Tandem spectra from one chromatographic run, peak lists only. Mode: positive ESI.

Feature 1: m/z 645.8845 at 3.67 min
89.0609 = 57; 124.0831 = 6; 133.0856 = 76;
134.0883 = 4; 144.0782 = 9; 155.1042 = 5;
166.0899 = 14; 175.0972 = 9; 177.1143 = 34;
221.1404 = 27; 254.1443 = 8; 276.1552 = 4;
309.1850 = 4; 320.1706 = 6; 339.7172 = 4;
612.9149 = 4; 634.8962 = 30; 635.3943 = 17;
635.9066 = 10; 637.3724 = 21; 637.8745 = 41;
638.3582 = 7; 638.8763 = 4; 643.4066 = 32;
643.9107 = 35; 643.9983 = 9; 645.8837 = 100

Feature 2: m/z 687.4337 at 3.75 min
87.0435 = 17; 89.0594 = 84; 103.0403 = 15;
131.0717 = 14; 133.0860 = 71; 140.0292 = 9;
166.0939 = 15; 175.0965 = 12; 177.1149 = 55;
178.1191 = 12; 210.1147 = 14; 217.1014 = 9;
221.1444 = 14; 255.1277 = 11; 276.1603 = 16;
295.1686 = 10; 309.1969 = 9; 313.1969 = 9;
610.0770 = 9; 614.7996 = 9; 678.9176 = 28;
679.4172 = 52; 679.9194 = 9; 681.4001 = 17;
681.8755 = 18; 684.3586 = 10; 685.9061 = 10;
687.4337 = 100

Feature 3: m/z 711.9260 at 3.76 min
87.0478 = 6; 89.0591 = 29; 133.0865 = 53;
136.0462 = 7; 177.1120 = 27; 194.1481 = 7;
210.1165 = 8; 218.1030 = 6; 221.1393 = 10;
254.1500 = 7; 256.1344 = 7; 274.1797 = 7;
295.6953 = 8; 298.1717 = 8; 317.7062 = 9;
487.9683 = 6; 496.3109 = 6; 622.0234 = 7;
700.8741 = 8; 700.9353 = 35; 701.4321 = 31;
703.4142 = 15; 703.9156 = 6; 704.4148 = 12;
704.9327 = 7; 709.4509 = 47; 709.9418 = 38;
711.9261 = 100

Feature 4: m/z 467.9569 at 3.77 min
80.0558 = 9; 87.0428 = 14; 89.0595 = 89;
102.0684 = 15; 120.0783 = 8; 124.0823 = 20;
133.0858 = 100; 144.0781 = 9; 146.0930 = 9;
155.0972 = 13; 166.0904 = 6; 177.1145 = 35;
188.0999 = 11; 199.1315 = 9; 215.1292 = 69;
216.1339 = 10; 217.1044 = 7; 221.1376 = 23;
232.1287 = 21; 243.1569 = 6; 254.1373 = 7;
259.1552 = 10; 265.1552 = 7; 303.1806 = 8;
345.1443 = 9; 435.2466 = 10; 453.2679 = 23;
454.2844 = 6

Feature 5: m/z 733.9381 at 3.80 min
89.0602 = 91; 102.0685 = 15; 124.0831 = 17;
133.0883 = 75; 134.0904 = 16; 144.0751 = 21;
155.1017 = 10; 177.1114 = 29; 199.1328 = 15;
219.1237 = 14; 221.1366 = 10; 243.1476 = 18;
252.0935 = 10; 276.1578 = 16; 314.1883 = 10;
414.2714 = 10; 506.3167 = 13; 513.1402 = 11;
722.9471 = 20; 723.4673 = 26; 723.9299 = 12;
725.4242 = 16; 731.3917 = 12; 731.4664 = 70;
731.9642 = 34; 732.3423 = 10; 732.3994 = 14;
733.9451 = 100

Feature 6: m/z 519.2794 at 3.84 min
80.0553 = 4; 87.0429 = 7; 89.0605 = 58;
102.0683 = 10; 117.0912 = 8; 124.0823 = 19;
133.0874 = 77; 134.0926 = 8; 144.0761 = 8;
146.0942 = 11; 155.1002 = 12; 166.0918 = 7;
168.1073 = 9; 175.0945 = 4; 177.1129 = 55;
178.1147 = 6; 188.1038 = 17; 199.1262 = 9;
210.1192 = 5; 221.1381 = 12; 232.1278 = 10;
243.1539 = 4; 247.8353 = 4; 254.1476 = 5;
265.1650 = 5; 287.1668 = 5; 309.1919 = 4;
519.2772 = 100

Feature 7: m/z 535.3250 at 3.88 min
80.0542 = 11; 87.0467 = 4; 89.0595 = 71;
99.0860 = 4; 102.0670 = 17; 117.0920 = 5;
124.0808 = 9; 131.0661 = 5; 133.0860 = 100;
134.0921 = 9; 146.0952 = 12; 155.0993 = 18;
164.1080 = 4; 166.0896 = 7; 167.0973 = 4;
168.1106 = 7; 175.0943 = 10; 177.1133 = 41;
196.0853 = 4; 199.1264 = 24; 221.1396 = 28;
243.1582 = 13; 262.1264 = 5; 309.1939 = 6;
324.2035 = 5; 399.2710 = 5; 415.2591 = 4;
533.2577 = 25

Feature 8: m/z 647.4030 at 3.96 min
89.0600 = 16; 133.0873 = 9; 177.1084 = 4;
197.1178 = 7; 201.1133 = 4; 210.1189 = 4;
215.1293 = 100; 216.1295 = 12; 217.1334 = 3;
241.1432 = 3; 252.1190 = 3; 259.1535 = 18;
285.1689 = 3; 303.1804 = 17; 304.1861 = 6;
336.0764 = 3; 347.2048 = 10; 391.2368 = 4;
435.2619 = 4; 476.5681 = 3; 533.8942 = 3;
611.3625 = 13; 612.3636 = 4; 629.3768 = 17;
630.3782 = 4; 644.0084 = 6; 644.8640 = 3;
647.4019 = 38

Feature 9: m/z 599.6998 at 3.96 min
80.0567 = 16; 81.1033 = 9; 89.0601 = 100;
102.0688 = 19; 124.0814 = 35; 131.0716 = 17;
133.0880 = 94; 146.1011 = 11; 155.0972 = 13;
164.1110 = 12; 166.0898 = 13; 168.1086 = 22;
177.1109 = 54; 188.1009 = 19; 197.1175 = 17;
199.1258 = 19; 215.1253 = 52; 221.1425 = 29;
232.1253 = 17; 265.1671 = 16; 266.1740 = 9;
283.1587 = 11; 287.1807 = 15; 303.1856 = 16;
328.2299 = 10; 342.2044 = 9; 487.2861 = 16;
565.3859 = 11

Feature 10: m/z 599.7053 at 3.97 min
80.0553 = 20; 89.0596 = 100; 124.0804 = 15;
131.0732 = 14; 133.0857 = 88; 134.0909 = 10;
144.0777 = 10; 146.0944 = 21; 163.1048 = 10;
165.0903 = 12; 177.1122 = 38; 188.1012 = 9;
199.1264 = 12; 210.1076 = 14; 212.1294 = 15;
215.1339 = 30; 221.1384 = 16; 232.1297 = 12;
239.1138 = 10; 243.1485 = 22; 253.0883 = 9;
254.1478 = 15; 276.1608 = 14; 287.1668 = 10;
295.1952 = 10; 306.2037 = 10; 574.9285 = 9;
596.3521 = 11

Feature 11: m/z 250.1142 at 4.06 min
91.0532 = 9; 120.0802 = 6; 133.0667 = 5;
134.0476 = 13; 164.1232 = 11; 167.0263 = 7;
172.9910 = 6; 180.0933 = 9; 182.0516 = 100;
219.0704 = 6; 236.0293 = 8; 250.1121 = 29

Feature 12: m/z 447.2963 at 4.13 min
87.0422 = 2; 93.0680 = 3; 145.0994 = 2;
152.0702 = 3; 163.0846 = 3; 168.1077 = 3;
177.1167 = 2; 193.0481 = 4; 199.1260 = 3;
201.1256 = 2; 213.0518 = 4; 215.1269 = 4;
237.0747 = 4; 253.1405 = 2; 269.1166 = 2;
352.2458 = 3; 368.0448 = 2; 376.0426 = 3;
385.1536 = 3; 387.0468 = 3; 401.1310 = 3;
405.2325 = 2; 427.7381 = 4; 428.2502 = 4;
445.0980 = 2; 445.2395 = 3; 445.2740 = 4;
447.2940 = 100

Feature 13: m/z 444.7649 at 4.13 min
89.0588 = 57; 117.0935 = 74; 143.0712 = 68;
159.0770 = 40; 166.0909 = 42; 175.1386 = 49;
189.1164 = 52; 193.0495 = 58; 199.1236 = 45;
205.1201 = 51; 207.0052 = 58; 215.1270 = 80;
218.1027 = 42; 224.1222 = 49; 233.1749 = 74;
294.9089 = 65; 295.1653 = 72; 320.1248 = 54;
349.1781 = 49; 351.2060 = 48; 376.8829 = 43;
381.1272 = 46; 385.2216 = 85; 403.1060 = 46;
403.4826 = 58; 425.3075 = 100; 427.7354 = 46;
429.2531 = 42

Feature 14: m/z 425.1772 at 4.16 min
92.0532 = 11; 115.0748 = 16; 117.0896 = 12;
121.0753 = 12; 121.1033 = 12; 131.0829 = 11;
133.1009 = 11; 175.1332 = 16; 185.1161 = 11;
189.1017 = 10; 199.1316 = 9; 211.1525 = 11;
212.1524 = 10; 215.1379 = 10; 223.1364 = 10;
243.1287 = 13; 247.1692 = 11; 268.9272 = 12;
289.1653 = 10; 303.0970 = 9; 336.1281 = 9;
352.2375 = 11; 365.1661 = 16; 369.2392 = 16;
389.2542 = 11; 406.2686 = 9; 423.2957 = 13;
425.1777 = 100

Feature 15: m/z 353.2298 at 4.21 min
81.0707 = 8; 87.0431 = 9; 93.0689 = 7;
107.0829 = 6; 148.0732 = 8; 157.1079 = 9;
161.1330 = 9; 185.0247 = 6; 193.1222 = 6;
194.1212 = 6; 196.1157 = 6; 199.0445 = 8;
203.0277 = 10; 204.0938 = 6; 269.1068 = 13;
271.1038 = 6; 289.1777 = 6; 292.1290 = 10;
305.1277 = 8; 306.1210 = 6; 313.1720 = 6;
319.2212 = 9; 335.2136 = 10; 346.8195 = 8;
349.0128 = 12; 349.3814 = 7; 351.2119 = 16;
353.2273 = 100

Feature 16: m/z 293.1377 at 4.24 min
95.0842 = 14; 105.0666 = 5; 127.0235 = 5;
134.9782 = 4; 141.0043 = 6; 151.1151 = 5;
155.1052 = 5; 155.1413 = 4; 170.1075 = 4;
173.0903 = 7; 179.1403 = 5; 210.9821 = 4;
233.1208 = 16; 234.1196 = 5; 248.0284 = 5;
249.2041 = 4; 271.0438 = 4; 277.0200 = 6;
277.2162 = 9; 285.1099 = 4; 289.0568 = 5;
293.1406 = 100

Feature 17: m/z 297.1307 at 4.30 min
82.0368 = 5; 83.0812 = 6; 95.0870 = 13;
103.0545 = 5; 123.1147 = 6; 125.1345 = 5;
133.0901 = 5; 138.0894 = 4; 142.0746 = 5;
145.1010 = 4; 157.0604 = 5; 159.0829 = 6;
162.0877 = 5; 202.0959 = 3; 215.0698 = 7;
235.1355 = 12; 236.1353 = 6; 237.1214 = 4;
238.1183 = 9; 252.9675 = 4; 257.0838 = 6;
257.2520 = 7; 263.1436 = 4; 266.9955 = 4;
287.1162 = 4; 295.1448 = 6; 297.1280 = 100

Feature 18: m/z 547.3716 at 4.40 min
89.0614 = 24; 107.0898 = 7; 112.0736 = 10;
124.0819 = 18; 133.0876 = 35; 143.1074 = 16;
147.1188 = 8; 173.1348 = 8; 175.1088 = 48;
176.1121 = 8; 177.1119 = 15; 188.1090 = 9;
197.7758 = 8; 201.1656 = 9; 256.1675 = 8;
309.2559 = 12; 310.2621 = 8; 325.2462 = 9;
355.2519 = 10; 356.2647 = 7; 372.2681 = 9;
422.1211 = 9; 529.3378 = 9; 530.3625 = 10;
544.3649 = 9; 545.1789 = 8; 545.3621 = 64;
547.3712 = 100

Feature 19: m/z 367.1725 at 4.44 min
83.9762 = 6; 93.0721 = 7; 107.0872 = 11;
121.1001 = 6; 123.1153 = 4; 124.1194 = 6;
129.0688 = 5; 135.0374 = 5; 143.1070 = 5;
151.1190 = 6; 165.1243 = 11; 182.1573 = 6;
250.1522 = 6; 271.1306 = 7; 293.1522 = 5;
307.1531 = 21; 308.1482 = 4; 309.1666 = 14;
315.1916 = 7; 348.1276 = 4; 365.1740 = 9;
367.1708 = 100

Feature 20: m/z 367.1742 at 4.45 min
124.0779 = 7; 133.0857 = 3; 133.1039 = 2;
147.1189 = 3; 171.0061 = 3; 187.1134 = 3;
196.0568 = 3; 220.9718 = 2; 233.0986 = 3;
243.0838 = 3; 243.2022 = 5; 247.1273 = 9;
251.0884 = 3; 252.1629 = 3; 277.1756 = 4;
307.1135 = 3; 307.1524 = 4; 310.1693 = 4;
321.2164 = 2; 329.1542 = 3; 337.2155 = 4;
341.2438 = 5; 344.0886 = 4; 365.1330 = 4;
365.1903 = 11; 365.2498 = 3; 367.1781 = 100

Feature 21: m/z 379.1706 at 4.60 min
115.0694 = 6; 121.1031 = 11; 145.1026 = 5;
177.1297 = 20; 181.0933 = 6; 199.8015 = 5;
210.9166 = 5; 219.0883 = 5; 219.1511 = 5;
237.1513 = 6; 239.1746 = 6; 253.1947 = 5;
263.1476 = 6; 274.2422 = 6; 296.8973 = 5;
301.1638 = 15; 319.1520 = 17; 320.0945 = 6;
320.1583 = 13; 321.1681 = 7; 326.1535 = 9;
327.2032 = 6; 333.2871 = 5; 365.0356 = 5;
365.7928 = 9; 369.4113 = 5; 370.1850 = 5;
379.1742 = 100

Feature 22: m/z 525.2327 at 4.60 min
89.0606 = 10; 109.1043 = 9; 119.0840 = 8;
121.0621 = 9; 143.0842 = 14; 145.1003 = 12;
159.1034 = 15; 161.0908 = 8; 161.1163 = 10;
162.1255 = 8; 171.1351 = 16; 187.1491 = 10;
265.1448 = 11; 311.1396 = 15; 361.2846 = 8;
384.2517 = 8; 405.1870 = 28; 405.2777 = 8;
444.9642 = 9; 445.0742 = 8; 465.2153 = 17;
472.2947 = 9; 514.7585 = 9; 520.2909 = 8;
522.3781 = 10; 523.2109 = 52; 523.2769 = 13;
525.2267 = 100

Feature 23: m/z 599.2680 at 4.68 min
87.0431 = 12; 89.0608 = 29; 91.0654 = 10;
93.0734 = 10; 133.0880 = 24; 143.0884 = 13;
146.0947 = 12; 147.0994 = 12; 169.1199 = 21;
213.1254 = 11; 259.1285 = 11; 309.0961 = 15;
310.1931 = 11; 360.1999 = 10; 394.2250 = 10;
406.1231 = 13; 419.2083 = 12; 458.0736 = 15;
477.2095 = 17; 479.2247 = 14; 506.2834 = 12;
510.2528 = 11; 539.2388 = 17; 571.0944 = 10;
583.3753 = 12; 597.2276 = 15; 597.2631 = 11;
599.2693 = 100

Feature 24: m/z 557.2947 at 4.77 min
89.0574 = 11; 99.0805 = 8; 117.0924 = 12;
124.0843 = 10; 131.0809 = 8; 143.1094 = 7;
169.0999 = 6; 175.1334 = 13; 177.1149 = 6;
182.0851 = 6; 233.1757 = 12; 247.0556 = 6;
291.2101 = 6; 300.6993 = 7; 302.1884 = 9;
331.1714 = 6; 367.2631 = 6; 393.0067 = 6;
505.3026 = 8; 519.1090 = 7; 523.3092 = 6;
538.2545 = 6; 540.3594 = 7; 541.3592 = 10;
541.3966 = 14; 554.3102 = 7; 555.2514 = 11;
557.2935 = 100

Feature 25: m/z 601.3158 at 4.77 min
102.0690 = 6; 109.1026 = 6; 121.0691 = 8;
133.0869 = 9; 135.0761 = 5; 143.1210 = 6;
172.1230 = 6; 197.1497 = 6; 206.0621 = 7;
213.1592 = 6; 227.1447 = 8; 233.1814 = 6;
352.2215 = 6; 357.1663 = 6; 372.1782 = 7;
408.2248 = 6; 463.2642 = 7; 469.2452 = 8;
479.2337 = 12; 537.0086 = 6; 539.2804 = 6;
564.0313 = 7; 567.1124 = 6; 589.2158 = 6;
598.3270 = 8; 599.2863 = 12; 599.3791 = 6;
601.3177 = 100

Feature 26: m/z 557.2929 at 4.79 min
83.0868 = 6; 111.0719 = 6; 117.0922 = 19;
131.0700 = 5; 163.1121 = 6; 163.9870 = 5;
166.0922 = 6; 190.1186 = 5; 198.1427 = 6;
223.0671 = 7; 228.2062 = 5; 263.1472 = 11;
291.2178 = 8; 298.1698 = 7; 309.2562 = 14;
350.2655 = 6; 356.2781 = 7; 384.7213 = 6;
414.2126 = 6; 431.2069 = 7; 439.2385 = 5;
535.0189 = 7; 541.3880 = 6; 554.3740 = 7;
555.2398 = 17; 555.2775 = 18; 555.3683 = 6;
557.2950 = 100

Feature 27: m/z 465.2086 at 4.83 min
105.0727 = 10; 145.0999 = 12; 147.1197 = 18;
149.1007 = 11; 157.1242 = 6; 163.0066 = 7;
173.1298 = 6; 181.1035 = 6; 191.1525 = 9;
203.1525 = 9; 205.1556 = 10; 225.1250 = 9;
225.1652 = 6; 235.1339 = 6; 241.1597 = 8;
347.2076 = 6; 369.2614 = 6; 385.2171 = 9;
386.2623 = 6; 387.1064 = 6; 389.1340 = 6;
405.1901 = 27; 405.2273 = 8; 406.1928 = 14;
410.9880 = 6; 436.7565 = 6; 462.3543 = 9;
465.2142 = 100

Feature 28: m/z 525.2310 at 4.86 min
122.0584 = 6; 131.0849 = 8; 133.1033 = 6;
137.0946 = 6; 143.0850 = 8; 144.0873 = 8;
157.1023 = 7; 177.1117 = 6; 215.1348 = 6;
220.1365 = 6; 225.1260 = 8; 225.1862 = 7;
232.1308 = 9; 241.1767 = 11; 251.0912 = 6;
285.1398 = 6; 323.1771 = 6; 337.1903 = 6;
345.1668 = 9; 350.3097 = 6; 375.2861 = 6;
445.2549 = 6; 465.2079 = 14; 467.2248 = 7;
468.2174 = 6; 505.3658 = 6; 507.3434 = 7;
525.2289 = 100

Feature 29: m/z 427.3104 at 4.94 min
171.1388 = 100; 172.1421 = 13; 409.2794 = 12;
410.2787 = 4

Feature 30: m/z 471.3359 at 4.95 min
89.0598 = 3; 133.0867 = 4; 171.1385 = 100;
172.1418 = 11; 453.3066 = 16; 454.3121 = 4;
471.3362 = 4

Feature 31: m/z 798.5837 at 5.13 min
147.1175 = 2; 199.1487 = 2; 309.2577 = 16;
310.2634 = 3; 325.2534 = 10; 335.2373 = 2;
337.2531 = 6; 353.2473 = 6; 355.2646 = 22;
356.2661 = 5; 371.2589 = 23; 372.2617 = 5;
373.2738 = 28; 374.2786 = 10; 389.2699 = 15;
390.2733 = 7; 391.2844 = 55; 392.2866 = 11;
393.2907 = 2; 406.2960 = 26; 407.2930 = 9;
408.3110 = 24; 409.3165 = 6; 411.2513 = 87;
412.2530 = 16; 413.2671 = 100; 414.2716 = 13;
431.2761 = 3

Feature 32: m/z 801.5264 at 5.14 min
309.2584 = 3; 372.2610 = 2; 373.2741 = 3;
391.2845 = 6; 392.2876 = 2; 407.2972 = 2;
408.3116 = 3; 411.2513 = 100; 412.2545 = 28;
413.2666 = 41; 414.2707 = 11; 799.5125 = 5;
801.5299 = 6

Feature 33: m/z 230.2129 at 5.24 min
127.0803 = 6; 161.1348 = 9; 184.2165 = 10;
185.2131 = 6; 202.2141 = 38; 203.2194 = 20;
212.2036 = 21; 230.2105 = 100

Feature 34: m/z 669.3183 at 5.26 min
130.0855 = 7; 196.2112 = 7; 201.1244 = 9;
232.1309 = 7; 254.1436 = 15; 287.1982 = 6;
300.6888 = 9; 315.1107 = 7; 321.1497 = 16;
335.0316 = 7; 335.1705 = 12; 338.4065 = 7;
349.1877 = 8; 357.1498 = 100; 358.1544 = 19;
358.2003 = 6; 391.0807 = 6; 428.2560 = 6;
476.7917 = 12; 490.3544 = 8; 514.2475 = 7;
547.1561 = 7; 555.1683 = 6; 571.3451 = 14;
572.3616 = 8; 577.3977 = 8; 590.3520 = 8;
669.3154 = 12

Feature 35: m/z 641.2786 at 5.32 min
117.0723 = 6; 129.0721 = 21; 131.0839 = 6;
135.1186 = 8; 145.1016 = 12; 171.1188 = 9;
189.1260 = 8; 199.1484 = 37; 200.1525 = 7;
257.1921 = 12; 259.1689 = 17; 261.1799 = 6;
313.1786 = 8; 323.2603 = 14; 327.1986 = 9;
345.2090 = 9; 399.2167 = 13; 401.1976 = 11;
459.2330 = 19; 461.2117 = 9; 461.2480 = 10;
519.2550 = 19; 521.2405 = 18; 522.2353 = 7;
579.2716 = 26; 581.2527 = 37; 639.2941 = 70;
641.2791 = 100

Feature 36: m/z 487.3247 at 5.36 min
95.0853 = 12; 109.1031 = 12; 119.0866 = 11;
121.1035 = 14; 145.1003 = 13; 147.1179 = 14;
173.1317 = 12; 175.1514 = 15; 185.1502 = 11;
186.1661 = 11; 211.1404 = 16; 229.1577 = 14;
247.1712 = 30; 249.1884 = 13; 257.0862 = 13;
291.1882 = 16; 313.2810 = 17; 357.2122 = 14;
413.2555 = 16; 421.1357 = 13; 424.1340 = 11;
426.1424 = 21; 444.1387 = 16; 445.1837 = 11;
449.1642 = 12; 471.3192 = 12; 485.3092 = 27;
487.3215 = 100

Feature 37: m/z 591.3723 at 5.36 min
117.0902 = 7; 143.0733 = 5; 155.1003 = 7;
162.1374 = 6; 169.1003 = 6; 172.1237 = 6;
173.1346 = 11; 175.1452 = 7; 177.1057 = 7;
197.0993 = 8; 199.1336 = 7; 221.1394 = 6;
256.1611 = 6; 273.1867 = 13; 275.1893 = 8;
297.1675 = 6; 310.2055 = 6; 323.8471 = 7;
333.2463 = 6; 344.2514 = 6; 359.1957 = 5;
420.2407 = 5; 459.2234 = 5; 496.5518 = 5;
532.3388 = 8; 589.3047 = 8; 589.3594 = 32;
591.3699 = 100

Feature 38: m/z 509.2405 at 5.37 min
123.1132 = 8; 133.0871 = 12; 152.0988 = 9;
161.0907 = 9; 171.1414 = 10; 183.1708 = 8;
186.1244 = 10; 201.1601 = 8; 223.1621 = 14;
228.1980 = 9; 243.8084 = 8; 247.1744 = 8;
249.1854 = 8; 269.2151 = 12; 329.1705 = 19;
349.1679 = 8; 350.1390 = 8; 389.1976 = 13;
391.2111 = 15; 427.3542 = 9; 427.7375 = 14;
438.3074 = 8; 445.1389 = 7; 448.3125 = 8;
449.2150 = 12; 450.2180 = 14; 452.2284 = 9;
509.2376 = 100

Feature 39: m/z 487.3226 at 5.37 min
89.0584 = 10; 91.0517 = 10; 105.0462 = 8;
107.0854 = 8; 116.0676 = 6; 117.0750 = 8;
119.0858 = 13; 133.1004 = 9; 134.1125 = 8;
135.1218 = 8; 146.0952 = 8; 182.1200 = 7;
233.1942 = 14; 247.1668 = 10; 248.2270 = 8;
305.2118 = 7; 353.2404 = 10; 402.1661 = 10;
403.1356 = 9; 408.1280 = 7; 413.2486 = 15;
419.1764 = 10; 426.1328 = 11; 433.1673 = 7;
437.1976 = 12; 460.2122 = 10; 484.2851 = 13;
487.3224 = 100

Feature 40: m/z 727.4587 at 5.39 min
133.0891 = 2; 212.2348 = 3; 217.9597 = 2;
279.2448 = 2; 323.2601 = 3; 324.2628 = 3;
347.1639 = 2; 357.2790 = 5; 358.2827 = 5;
359.2875 = 3; 410.3008 = 3; 413.2648 = 12;
414.2676 = 3; 415.2829 = 100; 416.2856 = 31;
417.2973 = 4; 433.2830 = 9; 434.2966 = 6;
485.2520 = 2; 605.2994 = 5; 650.7463 = 3;
666.3307 = 3; 667.3070 = 3; 693.4541 = 3;
710.2935 = 2; 724.3263 = 6; 724.5315 = 2;
725.3402 = 9

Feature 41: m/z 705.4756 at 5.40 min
133.1020 = 4; 147.1166 = 5; 161.1372 = 5;
163.1488 = 3; 169.1003 = 3; 173.1313 = 2;
175.1468 = 3; 187.1480 = 3; 195.1389 = 4;
207.1378 = 2; 213.1629 = 2; 214.1676 = 3;
215.1818 = 4; 221.1539 = 3; 243.2137 = 4;
261.1857 = 4; 321.2635 = 3; 337.2550 = 8;
338.2558 = 3; 339.2691 = 7; 355.2627 = 23;
356.2686 = 7; 357.2785 = 100; 358.2812 = 30;
373.2764 = 23; 374.2746 = 5; 375.2902 = 11;
703.4188 = 2

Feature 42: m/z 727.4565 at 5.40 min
161.7950 = 3; 175.1465 = 4; 206.7779 = 3;
265.1571 = 3; 269.2069 = 3; 322.2504 = 3;
323.2655 = 7; 324.2572 = 3; 335.1010 = 3;
335.2173 = 6; 339.2617 = 5; 357.2794 = 5;
358.2747 = 5; 413.2681 = 65; 414.2678 = 26;
415.2816 = 100; 416.2846 = 17; 417.2845 = 4;
419.2006 = 4; 433.2951 = 22; 434.2930 = 4;
537.3458 = 3; 664.3100 = 3; 665.3113 = 4;
724.3259 = 4; 724.4201 = 6; 725.3290 = 13;
727.4495 = 4

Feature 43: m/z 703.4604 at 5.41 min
133.1005 = 5; 135.1181 = 4; 147.1159 = 5;
159.1151 = 6; 161.1346 = 6; 171.1392 = 6;
195.1395 = 5; 211.1496 = 5; 213.1630 = 6;
215.1844 = 6; 241.1629 = 5; 243.1759 = 4;
243.2076 = 4; 247.1717 = 10; 261.1844 = 5;
281.1920 = 6; 285.2236 = 4; 319.2441 = 6;
337.2541 = 33; 338.2570 = 7; 339.2703 = 8;
355.2638 = 81; 356.2665 = 22; 357.2794 = 100;
358.2833 = 23; 373.2735 = 76; 374.2790 = 29;
375.2837 = 14

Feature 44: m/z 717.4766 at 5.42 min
121.0999 = 5; 131.0825 = 4; 147.0819 = 5;
159.1236 = 6; 163.1479 = 5; 169.1062 = 7;
171.1373 = 12; 173.1336 = 11; 181.1250 = 5;
183.1174 = 7; 195.1401 = 6; 203.1434 = 5;
215.1785 = 10; 241.1598 = 5; 247.1722 = 8;
319.2473 = 6; 337.2525 = 25; 338.2566 = 7;
339.2654 = 8; 355.2632 = 100; 356.2297 = 5;
356.2637 = 23; 357.2806 = 74; 358.2809 = 16;
373.2738 = 76; 374.2820 = 11; 375.2889 = 12;
408.3116 = 6

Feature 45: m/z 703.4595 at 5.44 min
89.0624 = 6; 133.0851 = 4; 133.1035 = 7;
157.0983 = 7; 169.1035 = 5; 173.1342 = 6;
203.1828 = 5; 207.1372 = 6; 209.1552 = 4;
211.1510 = 7; 213.1615 = 9; 225.1620 = 17;
241.1998 = 5; 247.1692 = 12; 281.1864 = 4;
285.2205 = 6; 313.2202 = 5; 337.2520 = 30;
338.2515 = 4; 339.2635 = 6; 355.2636 = 100;
356.2687 = 24; 357.2790 = 76; 358.2849 = 8;
373.2748 = 98; 374.2781 = 25; 375.2786 = 8;
645.3125 = 5

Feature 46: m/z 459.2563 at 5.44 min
79.0558 = 2; 120.0805 = 2; 128.1152 = 2;
143.0649 = 2; 145.0988 = 2; 147.1610 = 2;
161.0017 = 2; 162.0802 = 2; 183.1152 = 1;
199.1176 = 2; 216.1753 = 2; 221.1395 = 2;
327.0151 = 2; 340.2620 = 2; 361.7220 = 2;
365.1966 = 2; 378.3027 = 2; 393.3721 = 2;
423.1501 = 2; 440.3152 = 2; 441.3109 = 2;
443.8286 = 2; 444.3453 = 2; 450.2713 = 2;
456.1849 = 2; 456.3424 = 2; 457.4213 = 1;
459.2546 = 100

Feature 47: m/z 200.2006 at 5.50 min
88.0745 = 8; 158.1911 = 7; 200.2000 = 100

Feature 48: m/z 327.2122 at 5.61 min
85.1036 = 3; 86.0964 = 2; 91.0520 = 7;
93.0733 = 3; 107.0477 = 2; 109.1014 = 3;
113.0628 = 3; 131.0491 = 2; 132.9613 = 3;
136.1222 = 2; 138.1353 = 2; 139.0520 = 3;
145.0178 = 2; 151.0081 = 2; 174.0700 = 5;
191.1058 = 4; 196.0872 = 6; 203.0359 = 3;
206.1599 = 4; 211.1746 = 3; 243.1107 = 3;
265.2350 = 3; 282.1593 = 3; 293.1473 = 3;
305.2112 = 3; 317.1690 = 3; 325.1617 = 6;
327.2142 = 100

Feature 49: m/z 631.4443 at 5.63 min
89.0598 = 5; 133.0862 = 8; 177.1131 = 2;
199.1702 = 100; 200.1735 = 14; 613.4174 = 10;
614.4161 = 4; 631.4454 = 15

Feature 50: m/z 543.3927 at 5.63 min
89.0596 = 4; 133.0860 = 3; 177.1135 = 2;
199.1701 = 100; 200.1742 = 11; 525.3638 = 14;
526.3662 = 4; 543.3920 = 8

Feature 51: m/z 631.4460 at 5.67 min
89.0603 = 4; 133.0859 = 4; 177.1117 = 2;
199.1702 = 100; 200.1735 = 12; 613.4187 = 11;
614.4181 = 4; 631.4454 = 13

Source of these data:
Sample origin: Homo sapiens
Acquired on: maXis
Study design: Untargeted LC-MS/MS metabolomics of fecal swab samples from a large citizen-science human gut cohort.
Sample: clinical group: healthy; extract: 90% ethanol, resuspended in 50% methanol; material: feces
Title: AmericanGut3K dataset
